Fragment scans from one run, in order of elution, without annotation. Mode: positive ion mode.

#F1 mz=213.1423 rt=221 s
mz,intensity
88.076,1
95.016,1
113.016,2
129.048,16
131.027,6
145.043,27
147.022,2
179.100,6
195.096,1
195.131,17
197.111,9
213.142,100

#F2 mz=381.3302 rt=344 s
mz,intensity
95.016,1
113.017,1
129.048,14
131.027,2
145.043,17
147.023,1
347.288,2
363.236,1
363.319,7
365.299,3
381.330,100

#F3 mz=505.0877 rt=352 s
mz,intensity
91.057,39
149.045,20
167.056,27
299.064,5
400.984,15
402.965,16
418.996,100
489.054,6

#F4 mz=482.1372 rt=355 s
mz,intensity
89.060,11
91.058,10
133.086,9
149.045,6
167.056,10
223.064,40
225.043,64
227.022,17
229.002,3
281.051,12
283.030,4
283.175,8
285.010,8
297.083,8
299.062,100
355.071,31
359.029,15
429.089,14

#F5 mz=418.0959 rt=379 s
mz,intensity
128.050,3
156.044,4
174.055,6
202.050,63
203.058,10
325.038,12
343.048,100

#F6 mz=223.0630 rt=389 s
mz,intensity
85.076,4
89.060,4
91.058,4
91.888,4
101.007,3
110.071,3
114.102,4
120.904,3
136.087,3
138.103,4
149.023,5
163.057,3
165.114,3
177.114,8
207.032,9
209.013,6
223.064,100

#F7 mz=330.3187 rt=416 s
mz,intensity
75.026,19
77.006,17
78.037,45
79.021,28
89.886,5
93.037,29
95.016,54
107.053,6
117.073,32
131.089,23
147.083,6
149.100,6
313.293,23
315.769,8
330.318,100

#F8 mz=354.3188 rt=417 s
mz,intensity
75.026,33
77.006,24
78.945,5
79.021,49
81.000,7
93.037,51
95.016,100
97.101,8
107.052,10
117.073,59
131.089,58
135.084,18
145.105,7
147.084,12
149.099,10
219.134,5
230.738,5
295.280,5
313.292,44
315.779,6
331.303,91
354.318,21

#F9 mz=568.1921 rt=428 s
mz,intensity
91.057,36
149.045,9
167.056,18
181.071,3
223.064,32
225.043,15
237.080,78
239.095,5
268.979,6
281.051,11
283.030,5
285.010,29
297.083,6
299.062,100
303.021,4
344.977,10
355.070,68
359.029,13
371.102,27
373.081,8
415.037,10
503.109,4

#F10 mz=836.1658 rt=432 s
mz,intensity
91.058,60
107.052,6
149.045,15
167.056,28
181.071,6
225.043,9
239.095,10
285.010,11
299.061,17
341.020,6
342.997,7
344.977,20
355.070,17
357.013,11
357.054,8
359.029,64
371.061,6
400.986,6
415.036,22
418.995,33
445.084,100
489.064,12

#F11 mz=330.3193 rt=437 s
mz,intensity
75.027,14
77.006,17
78.037,49
78.969,3
78.973,4
79.021,23
93.037,27
95.016,50
97.101,4
107.052,4
117.073,32
121.068,5
131.089,28
133.171,3
135.084,9
145.104,5
147.084,5
149.099,3
295.282,4
313.292,16
315.887,7
330.319,100

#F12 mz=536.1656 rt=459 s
mz,intensity
91.057,12
149.045,15
167.056,22
223.064,5
225.043,5
239.094,8
281.051,11
283.030,4
299.062,100
344.976,16
359.031,9
415.036,13
503.109,5

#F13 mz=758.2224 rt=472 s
mz,intensity
91.057,35
149.045,18
167.056,32
221.085,9
225.043,19
227.023,4
239.096,24
281.052,12
283.032,5
285.010,8
299.062,100
341.020,3
342.998,4
344.977,14
355.071,17
359.029,38
415.037,14
419.000,3
429.089,12
503.110,9

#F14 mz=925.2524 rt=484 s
mz,intensity
91.058,100
149.045,15
167.056,29
223.065,19
225.043,24
268.979,14
285.010,61
286.012,20
299.062,55
300.062,23
341.020,10
342.996,9
355.071,71
356.071,42
359.029,98
360.029,58
371.102,15
372.104,11
429.087,16
430.090,13
445.082,38
446.083,35

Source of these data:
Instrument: Q Exactive
Study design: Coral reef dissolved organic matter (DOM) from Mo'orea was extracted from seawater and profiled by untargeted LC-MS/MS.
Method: Q Exactive LC-MS/MS, PPL extract
Run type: blank
Title: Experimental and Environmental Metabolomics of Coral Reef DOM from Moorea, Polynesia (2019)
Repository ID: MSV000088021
